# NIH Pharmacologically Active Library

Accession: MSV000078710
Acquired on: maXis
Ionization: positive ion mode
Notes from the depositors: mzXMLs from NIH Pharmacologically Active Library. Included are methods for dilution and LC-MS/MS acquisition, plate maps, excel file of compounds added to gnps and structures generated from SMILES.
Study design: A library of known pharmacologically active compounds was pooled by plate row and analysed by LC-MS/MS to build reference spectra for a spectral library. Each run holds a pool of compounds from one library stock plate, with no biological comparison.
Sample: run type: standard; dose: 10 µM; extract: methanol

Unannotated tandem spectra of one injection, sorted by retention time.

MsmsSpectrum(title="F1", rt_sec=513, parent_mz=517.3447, x=[107.9655,125.0994,149.1328,174.0559,251.0448,252.0508,281.0536,307.1093,308.1178,336.1983,347.8887,363.1664,364.1749,391.2242,493.3134,514.4028,515.3391,515.4259], RelativeIntensity=[137,135,132,129,714,148,162,999,156,132,145,687,218,183,135,156,224,154])

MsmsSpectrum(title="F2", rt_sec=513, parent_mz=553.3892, x=[123.1150,133.0972,145.0966,156.1678,182.1542,195.0733,217.1885,265.1490,271.1819,281.2272,312.1533,412.7955,511.3973,514.3271,550.6205,551.3585,551.6224,553.3849], RelativeIntensity=[294,325,331,264,270,276,362,325,270,282,282,337,282,300,502,999,496,889])

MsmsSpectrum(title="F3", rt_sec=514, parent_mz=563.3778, x=[123.1172,175.1301,184.8855,229.2003,278.0819,301.1540,307.1155,348.7505,372.2181,450.2115,496.3373,522.3384,523.3873,525.4018,560.4272,561.3884,561.4948,563.3702], RelativeIntensity=[202,286,235,145,155,172,172,148,158,357,151,155,185,195,185,320,198,999])

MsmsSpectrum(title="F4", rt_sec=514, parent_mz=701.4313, x=[94.0649,140.8203,184.8896,186.1162,226.9496,255.9260,445.1412,463.2697,495.2692,497.2866,586.3762,596.8134,645.3597,646.3577,661.3898,693.2961,699.4582,701.4338], RelativeIntensity=[211,211,206,235,263,216,225,197,197,230,211,216,999,558,206,216,516,483])

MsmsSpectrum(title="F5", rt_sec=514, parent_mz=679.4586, x=[262.8755,347.9703,357.8334,400.1240,437.4898,439.1967,495.2654,514.3000,551.3290,552.3232,634.6096,639.1301,666.8420,677.4360,677.4474,677.4698,677.4867,679.4603], RelativeIntensity=[207,211,203,207,189,198,347,198,454,194,194,211,194,338,320,288,252,999])

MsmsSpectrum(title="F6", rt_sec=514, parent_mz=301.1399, x=[120.0753,156.0758,158.0966,173.0281,184.1122,186.0918,198.1306,199.0743,199.1333,202.0876,212.2322,216.1719,237.1751,253.1190,257.1884,284.1586,299.2134,299.2587], RelativeIntensity=[407,456,456,466,650,446,999,524,417,378,427,427,417,378,485,475,466,466])

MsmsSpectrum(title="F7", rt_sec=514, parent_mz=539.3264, x=[148.1210,163.0344,252.8816,255.7382,281.0537,284.1956,297.1540,329.7628,385.1476,441.2211,467.2581,497.2744,498.2148,498.2794,517.3423,525.2676,537.3453,537.4169], RelativeIntensity=[219,193,197,232,249,210,223,236,236,373,210,999,197,613,236,232,390,369])

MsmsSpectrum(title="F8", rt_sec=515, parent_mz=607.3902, x=[122.0959,137.1296,142.0844,150.1335,192.8779,247.1697,270.3206,285.0082,327.0792,346.2425,383.1391,439.1994,495.2649,554.3657,567.4082,583.4354,591.0269,605.4131], RelativeIntensity=[301,196,255,205,214,214,278,292,315,214,479,401,999,246,214,205,214,456])

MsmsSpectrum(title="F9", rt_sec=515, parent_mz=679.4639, x=[167.1027,183.1118,190.1730,268.9578,287.1559,358.9790,439.1971,495.2666,507.2785,508.3818,551.3282,557.4996,607.3855,664.4633,676.9385,677.4103,677.4646,679.4547], RelativeIntensity=[119,125,154,127,138,117,230,392,138,114,302,127,143,119,148,175,212,999])

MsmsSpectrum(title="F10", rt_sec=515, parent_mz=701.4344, x=[94.0764,108.0544,122.0946,157.1069,188.0939,223.1332,227.9425,229.1642,255.1239,278.2977,497.8240,590.3176,645.3610,646.3696,653.6631,670.4551,684.4368,701.4370], RelativeIntensity=[248,238,301,291,243,248,233,312,233,227,254,391,999,428,227,275,254,534])

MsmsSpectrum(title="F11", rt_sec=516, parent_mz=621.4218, x=[147.0717,197.9725,311.2927,312.2902,343.1019,393.1915,397.1321,439.2097,467.2843,511.2629,534.3480,545.4005,560.5173,576.3472,585.8758,618.5187,619.4115,621.4201], RelativeIntensity=[72,72,67,72,69,69,75,91,69,66,66,82,78,67,69,95,192,999])

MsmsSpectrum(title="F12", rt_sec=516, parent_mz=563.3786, x=[151.0740,163.1454,172.1106,189.1043,206.1970,308.9234,391.4097,435.4569,507.2296,520.3531,521.3566,521.3909,523.1673,561.3154,561.3464,561.4006,561.4854,563.3748], RelativeIntensity=[135,153,156,135,150,153,165,135,159,153,218,144,165,233,199,306,297,999])

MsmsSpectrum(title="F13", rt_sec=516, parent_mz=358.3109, x=[137.1181,172.1237,174.0905,230.1531,231.1635,239.1781,246.1757,247.1855,271.8446,311.1558,330.1897,340.2764,342.2768,342.3208,343.2162,343.2829,356.2965,358.3087], RelativeIntensity=[145,165,132,310,129,145,148,132,135,171,148,135,165,148,145,412,158,999])

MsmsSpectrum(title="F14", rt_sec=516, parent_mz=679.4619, x=[143.0708,156.9076,327.0750,347.1693,383.1380,386.2722,427.3627,495.2584,496.2642,537.4626,551.3213,551.4177,567.3044,644.4200,677.0633,677.1047,677.4683,679.4592], RelativeIntensity=[162,166,166,162,166,166,202,206,220,170,191,162,173,206,231,180,400,999])

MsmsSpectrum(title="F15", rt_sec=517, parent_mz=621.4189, x=[134.9963,153.1681,184.8832,216.9632,263.1375,286.7317,314.1122,315.8819,340.3454,343.0764,382.2696,399.3210,511.2621,545.8891,578.4520,618.4232,619.4421,621.4158], RelativeIntensity=[192,247,188,188,211,266,280,197,206,197,215,229,234,211,183,192,458,999])

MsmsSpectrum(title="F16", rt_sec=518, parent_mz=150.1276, x=[72.0205,91.0473,106.0619,108.8983,120.0793,121.0864,134.1005,135.0287,135.1076,137.0832,146.0983,148.0971], RelativeIntensity=[337,554,771,413,337,706,999,152,478,619,500,489])

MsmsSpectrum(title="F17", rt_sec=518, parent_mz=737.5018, x=[151.1378,175.1346,197.9726,200.8676,270.2491,363.2308,373.1525,387.4666,501.4640,553.3736,555.2620,633.8089,650.4268,680.4915,685.3547,733.5230,735.4768,737.4985], RelativeIntensity=[197,197,211,234,202,243,188,192,188,197,358,192,270,197,275,192,367,999])

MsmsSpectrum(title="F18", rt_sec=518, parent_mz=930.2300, x=[67.0488,131.0868,212.8463,225.0643,262.7825,278.0559,282.9292,301.1304,342.0339,361.0453,422.1696,423.1720,460.3579,581.2270,582.2060,913.9603,926.1008,930.2372], RelativeIntensity=[404,437,413,437,371,371,380,454,371,413,999,512,396,586,380,429,421,429])

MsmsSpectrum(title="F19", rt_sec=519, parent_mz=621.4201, x=[109.0957,122.0882,165.0894,210.1428,242.9545,340.3758,358.3652,368.3544,380.2409,472.2629,512.3936,538.4279,545.4056,553.3267,556.4586,619.4072,619.5393,621.4135], RelativeIntensity=[95,126,112,100,102,102,109,100,102,100,126,98,98,112,112,144,100,999])

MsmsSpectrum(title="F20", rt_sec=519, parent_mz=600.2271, x=[117.0708,129.0700,131.0867,157.0995,242.0978,278.0717,280.0738,281.0725,292.0908,293.0868,294.0840,380.1183,422.1665,423.1721,424.1671,425.1623,442.1729,598.4003], RelativeIntensity=[86,140,167,117,86,290,273,100,246,81,120,109,999,340,319,104,86,87])

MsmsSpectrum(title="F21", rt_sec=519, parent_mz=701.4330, x=[107.0453,109.0978,129.9861,139.0759,213.1280,214.1549,300.0848,350.2134,535.3519,547.8719,570.8420,589.3323,622.4308,645.3754,646.3784,698.4590,699.4742,701.4297], RelativeIntensity=[122,130,213,136,133,133,130,130,136,136,133,208,133,139,125,127,181,999])

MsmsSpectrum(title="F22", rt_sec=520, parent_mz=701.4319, x=[136.0829,161.0836,175.1266,207.0468,226.9451,306.8351,311.1945,316.1259,389.2707,395.0804,466.1064,554.3663,560.3385,646.3633,661.5543,698.5530,699.4670,701.4257], RelativeIntensity=[111,109,134,129,163,120,104,100,120,102,106,100,127,222,102,104,204,999])

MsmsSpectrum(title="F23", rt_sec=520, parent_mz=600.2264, x=[91.0511,131.0854,133.0859,157.1064,276.0574,278.0731,280.0743,282.0844,283.0999,292.0874,293.0855,409.1526,422.1648,423.1693,424.1592,425.1709,543.8539,582.7314], RelativeIntensity=[185,381,137,112,129,889,291,120,112,453,169,112,999,704,744,230,129,114])

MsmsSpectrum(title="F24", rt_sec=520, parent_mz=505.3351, x=[111.1236,158.9536,159.1168,184.8777,187.1456,194.1129,215.0879,249.1641,261.1748,308.2382,355.1696,443.3255,444.3192,483.3434,484.8016,503.3088,503.4299,505.3317], RelativeIntensity=[272,229,182,272,199,212,199,208,182,242,182,182,190,186,216,355,255,999])

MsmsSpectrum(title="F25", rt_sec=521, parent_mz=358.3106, x=[101.0126,107.9698,164.1343,174.0916,189.1098,209.1242,219.1968,230.1507,231.1557,269.0070,272.1992,282.7918,286.2147,300.2364,308.1055,342.2772,343.2853,358.3081], RelativeIntensity=[68,61,61,68,73,69,61,139,118,67,69,71,90,73,68,175,91,999])

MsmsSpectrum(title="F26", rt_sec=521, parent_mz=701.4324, x=[148.1090,152.8282,157.0970,158.9642,180.1666,321.1885,341.0110,342.2139,433.7804,593.5362,620.4156,645.3727,663.9315,676.7886,698.9733,699.2206,699.4349,701.4269], RelativeIntensity=[68,89,65,111,82,76,74,67,76,83,77,145,67,77,71,96,116,999])

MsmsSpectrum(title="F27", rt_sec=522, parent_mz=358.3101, x=[201.0931,202.1151,221.1310,246.1812,257.7091,258.1795,277.2397,312.1606,313.2094,315.1885,327.2486,328.2553,332.9512,339.3517,342.2788,343.2815,356.2090,358.3075], RelativeIntensity=[119,161,164,161,139,145,171,139,119,116,180,161,119,132,342,197,151,999])

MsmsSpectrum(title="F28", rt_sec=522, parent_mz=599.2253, x=[131.0836,132.0863,143.0884,157.0970,276.0554,277.0659,278.0735,279.0734,280.0703,292.0890,293.0924,294.0919,318.0992,422.1663,423.1689,424.1619,425.1639,582.2093], RelativeIntensity=[427,108,127,242,163,187,678,302,401,433,150,123,119,999,464,413,143,159])

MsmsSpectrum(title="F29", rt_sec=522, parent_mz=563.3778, x=[123.0709,158.9560,166.1112,222.8123,226.9627,243.0814,310.3104,316.3238,349.0258,365.2815,416.3986,437.3069,439.2528,499.4419,505.3216,561.3079,561.3994,563.3743], RelativeIntensity=[133,161,130,133,142,171,130,139,149,145,164,149,139,133,136,234,531,999])

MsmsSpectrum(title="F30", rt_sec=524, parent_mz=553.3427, x=[131.0732,202.1222,247.1610,257.1636,265.0785,287.1500,307.9837,311.2090,369.9073,441.2173,442.2161,497.2780,497.3387,498.1140,498.2851,499.2932,550.6302,551.3602], RelativeIntensity=[45,45,49,63,48,48,49,48,47,224,73,999,72,49,426,113,75,192])

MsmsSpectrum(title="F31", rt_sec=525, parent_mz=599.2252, x=[105.0695,116.0619,129.0690,131.0856,143.0855,173.0653,276.0511,278.0699,279.0764,280.0704,292.0880,293.0939,380.1149,422.1656,423.1717,424.1653,425.1695,596.9416], RelativeIntensity=[155,132,163,476,123,122,117,451,214,165,295,120,120,999,527,313,232,107])

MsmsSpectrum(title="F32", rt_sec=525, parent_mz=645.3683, x=[265.0105,327.2240,341.3647,353.0839,363.2198,368.3472,385.2337,423.2086,479.2716,501.8434,535.3271,536.3350,575.4317,591.3997,608.4170,609.4431,639.1119,645.3665], RelativeIntensity=[329,342,329,322,335,322,463,523,691,322,965,550,369,496,925,315,375,999])

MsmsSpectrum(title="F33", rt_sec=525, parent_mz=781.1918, x=[122.0992,139.0784,181.1086,191.0446,229.2582,284.8074,338.3449,341.0228,355.0677,356.0680,361.0230,744.4885,759.4867,777.5787,779.1835,779.5125,779.5619,781.1908], RelativeIntensity=[410,367,367,474,388,374,424,410,352,589,453,453,388,446,388,582,374,999])

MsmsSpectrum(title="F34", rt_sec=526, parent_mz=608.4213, x=[147.0640,149.0477,207.0281,221.0860,239.0933,266.9996,268.9802,281.0524,283.0323,283.0433,285.0071,355.0718,357.0663,400.9841,418.9760,419.0050,605.3773,608.4168], RelativeIntensity=[87,39,50,52,46,75,43,60,42,40,66,103,40,38,39,41,54,999])

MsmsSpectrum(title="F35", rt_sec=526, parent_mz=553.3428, x=[96.8809,128.9624,170.9315,196.1230,209.0161,217.0979,441.2224,441.2995,444.1304,487.7598,497.1808,497.2828,498.2793,499.2628,511.3875,512.1590,550.6237,551.3482], RelativeIntensity=[214,224,276,243,224,214,352,228,262,228,243,999,576,224,214,228,252,352])

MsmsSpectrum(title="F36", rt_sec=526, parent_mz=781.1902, x=[123.0997,194.1129,202.1558,224.0665,227.1892,283.0470,284.9984,299.0681,355.0756,375.0694,415.0273,428.3632,518.2668,728.0105,728.9183,778.2325,779.5198,781.1839], RelativeIntensity=[292,159,171,197,168,209,152,260,244,168,295,165,165,155,162,184,504,999])

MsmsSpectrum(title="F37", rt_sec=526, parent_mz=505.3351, x=[91.0625,121.0808,129.9851,184.9724,191.1544,232.2085,253.0434,260.1176,302.2019,318.7961,328.3010,389.2431,403.2519,437.2365,483.3127,503.3180,503.3601,505.3358], RelativeIntensity=[190,199,195,195,207,178,229,271,207,186,207,212,182,186,190,483,245,999])

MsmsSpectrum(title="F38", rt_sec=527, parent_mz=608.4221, x=[147.0653,149.0437,221.0804,225.0493,239.0955,266.9981,281.0529,285.0132,299.0623,300.0652,355.0718,356.0654,400.9854,415.0396,605.3589,605.4163,606.3905,608.4178], RelativeIntensity=[18,21,43,17,20,51,28,47,27,18,66,21,21,19,19,26,20,999])

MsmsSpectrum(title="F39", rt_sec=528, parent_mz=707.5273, x=[107.0724,122.0956,197.9695,362.1895,379.7319,418.2541,419.2689,422.9342,474.3083,475.3106,530.3731,531.3754,586.4319,669.4341,670.4415,705.4772,705.5417,705.9518], RelativeIntensity=[112,999,90,69,67,112,75,69,270,108,219,105,84,197,101,72,80,72])

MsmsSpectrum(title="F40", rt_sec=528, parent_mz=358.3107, x=[135.1186,202.1250,209.0532,226.7840,232.1749,242.1554,244.1699,245.1788,263.8704,264.2909,326.2086,329.2914,329.7916,339.3258,342.2795,343.2843,356.2464,358.3085], RelativeIntensity=[44,47,57,47,56,52,46,73,47,62,47,56,47,52,373,227,52,999])

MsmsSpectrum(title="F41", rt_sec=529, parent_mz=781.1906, x=[193.1379,201.1326,207.0266,281.0457,285.0054,286.9994,299.0524,322.1880,341.0052,343.0146,355.0698,356.0650,357.0614,359.0378,360.0304,779.1705,779.5008,781.1827], RelativeIntensity=[124,114,158,266,116,152,122,122,116,118,195,215,189,148,132,136,244,999])

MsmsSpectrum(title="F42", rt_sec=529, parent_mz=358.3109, x=[106.0672,144.0986,157.1045,160.8638,171.1145,184.1043,203.1360,230.1519,240.1763,244.1656,245.1765,246.1835,268.1196,328.2595,328.3296,342.2733,343.2800,358.3095], RelativeIntensity=[69,70,82,73,70,86,76,115,66,75,125,76,70,116,66,597,200,999])

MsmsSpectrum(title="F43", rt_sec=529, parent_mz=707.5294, x=[106.0622,107.0727,122.0966,123.0979,211.1680,362.1897,418.2455,474.3094,475.3199,530.3698,531.3823,586.4373,669.4342,705.4752], RelativeIntensity=[44,72,999,144,40,51,137,196,89,148,67,61,61,44])

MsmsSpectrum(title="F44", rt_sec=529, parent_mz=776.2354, x=[147.0572,207.0333,219.1752,220.1756,223.0630,226.0474,281.0531,282.0541,285.0132,286.0065,299.0607,341.0105,355.0703,356.0769,359.0276,372.0856,773.5870,774.5833], RelativeIntensity=[436,295,933,779,343,277,409,458,647,326,585,559,999,370,334,321,669,537])

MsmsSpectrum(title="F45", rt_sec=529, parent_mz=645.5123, x=[127.1088,307.3475,335.2248,479.2656,530.3600,535.3325,535.3972,586.4261,608.2555,608.4171,609.4195,611.6521,626.4103,642.4153,642.9199,643.4108,643.5651,643.7619], RelativeIntensity=[45,47,47,89,56,119,54,72,61,999,249,48,62,50,50,62,47,47])

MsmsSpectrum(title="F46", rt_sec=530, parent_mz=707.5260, x=[107.0719,121.9629,122.0959,122.1200,123.0976,124.0878,372.2455,418.2474,419.2606,474.1634,474.3158,530.3768,531.3720,538.3953,586.4318,587.4319,669.4401,678.5611], RelativeIntensity=[62,54,999,59,242,71,57,248,105,51,274,102,108,61,86,72,73,51])

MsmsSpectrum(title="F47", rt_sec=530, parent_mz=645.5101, x=[145.9684,189.1536,282.1964,299.0340,358.3462,418.2329,423.2091,443.6776,535.3213,536.3514,608.3052,608.4155,608.5970,608.6342,609.4155,643.3978,643.4859,643.7527], RelativeIntensity=[48,55,54,56,48,60,77,51,58,49,51,999,57,62,179,50,64,61])

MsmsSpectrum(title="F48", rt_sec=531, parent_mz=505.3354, x=[132.9872,135.1142,149.1306,155.0632,158.0716,158.9712,161.1266,176.1553,177.0890,184.8949,231.0635,278.2549,309.2069,336.1660,342.7961,376.2499,503.3069,505.3362], RelativeIntensity=[132,175,166,178,151,160,132,132,135,151,151,138,135,138,126,154,218,999])

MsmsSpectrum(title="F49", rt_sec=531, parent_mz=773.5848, x=[100.8826,109.0811,124.0910,128.1095,190.1678,203.1050,219.1711,220.1585,220.1813,226.9558,227.9458,285.0023,355.0421,495.2921,608.4317,609.4194,770.4787,773.5911], RelativeIntensity=[184,177,181,184,169,169,546,188,377,488,230,169,192,200,246,173,204,999])

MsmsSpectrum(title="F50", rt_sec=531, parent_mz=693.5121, x=[108.0805,109.0797,200.9493,227.1862,309.9458,311.2964,362.1898,389.1215,403.2120,438.3109,503.3821,528.2786,530.3779,647.4300,651.3760,690.1302,690.4335,691.4700], RelativeIntensity=[999,188,229,184,237,197,221,246,221,279,209,197,274,197,225,233,201,225])

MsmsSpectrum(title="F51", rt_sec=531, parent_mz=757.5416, x=[100.9966,113.0580,132.0753,134.1050,172.1133,173.2012,175.1243,225.0373,226.9492,227.2012,295.2190,299.0478,419.2672,583.4360,642.6026,742.0130,755.4571,757.5352], RelativeIntensity=[240,231,207,207,316,217,405,240,221,226,212,226,231,212,226,302,368,999])

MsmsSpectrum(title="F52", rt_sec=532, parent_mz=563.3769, x=[113.1321,189.1591,234.1873,252.8757,275.2618,301.9426,304.1219,307.1421,317.3197,372.7450,465.4966,472.2066,519.3303,521.3892,559.8629,560.4923,561.3965,563.3769], RelativeIntensity=[79,92,90,114,99,107,88,79,107,99,85,92,127,77,120,156,193,999])

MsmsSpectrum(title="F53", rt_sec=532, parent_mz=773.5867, x=[123.1152,143.0828,150.0972,184.8885,207.0240,207.2474,219.1741,220.1762,248.1191,265.8662,417.2443,455.2808,456.3013,608.4128,612.4112,688.4061,745.8187,773.5883], RelativeIntensity=[72,78,78,68,66,77,999,183,69,69,125,66,72,74,71,65,86,465])

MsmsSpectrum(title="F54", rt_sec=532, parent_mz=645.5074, x=[154.0734,162.1261,175.1055,233.1680,235.1263,316.3348,376.8873,401.2362,522.2075,532.8082,540.7348,564.3931,586.4448,588.8234,608.4211,609.4195,642.9404,643.4344], RelativeIntensity=[158,161,222,165,175,158,158,161,197,161,215,158,172,175,999,265,161,211])

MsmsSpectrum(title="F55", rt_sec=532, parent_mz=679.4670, x=[109.0812,122.0992,216.0874,241.9504,255.9360,305.0945,315.9915,362.1758,364.2328,399.7784,439.1902,495.2551,591.6909,608.4199,623.3646,677.4391,677.4767,679.4590], RelativeIntensity=[147,147,208,150,164,164,170,164,160,174,170,355,157,252,205,443,293,999])

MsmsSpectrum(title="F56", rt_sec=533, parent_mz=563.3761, x=[120.9933,129.9907,138.8834,149.1355,158.9677,166.1678,169.9399,184.8804,226.9487,232.9766,292.0949,337.0973,395.1676,548.3052,560.8712,561.3890,561.8394,563.3744], RelativeIntensity=[95,115,88,106,128,128,93,91,135,88,99,93,95,91,91,300,102,999])

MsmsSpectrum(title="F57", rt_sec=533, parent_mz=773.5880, x=[54.9213,70.8949,104.0700,117.0846,134.8783,163.1109,219.1736,220.1747,303.1854,481.7915,598.3763,713.5834,716.5160,757.1454,769.5070,771.1922,771.4849,773.5900], RelativeIntensity=[154,145,169,163,154,252,999,234,145,139,142,160,160,166,148,142,208,782])

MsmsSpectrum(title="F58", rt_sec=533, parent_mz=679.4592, x=[94.0688,95.0637,129.9861,145.9636,191.1352,275.1792,304.8269,362.1921,420.2704,495.2804,539.3334,553.6123,630.4061,676.4321,677.4213,677.4663,677.5132,679.4515], RelativeIntensity=[160,163,160,170,146,146,173,166,166,160,150,156,206,196,256,396,250,999])

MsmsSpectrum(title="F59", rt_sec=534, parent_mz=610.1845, x=[147.0677,149.0445,221.0817,222.0835,223.0788,239.0923,267.0009,269.0006,281.0502,282.0534,285.0058,299.0628,344.9779,355.0684,356.0692,357.0681,400.9855,608.4150], RelativeIntensity=[569,587,999,352,400,513,550,277,528,355,804,445,296,793,333,419,614,973])

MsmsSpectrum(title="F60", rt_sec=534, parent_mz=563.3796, x=[104.9735,121.1072,132.8382,158.9613,218.1996,226.9432,261.0657,274.1634,310.3072,352.0298,491.3802,515.4755,519.3555,523.3911,553.3598,560.4780,561.3975,563.3777], RelativeIntensity=[122,158,114,129,114,235,122,119,135,163,127,116,153,111,119,189,380,999])
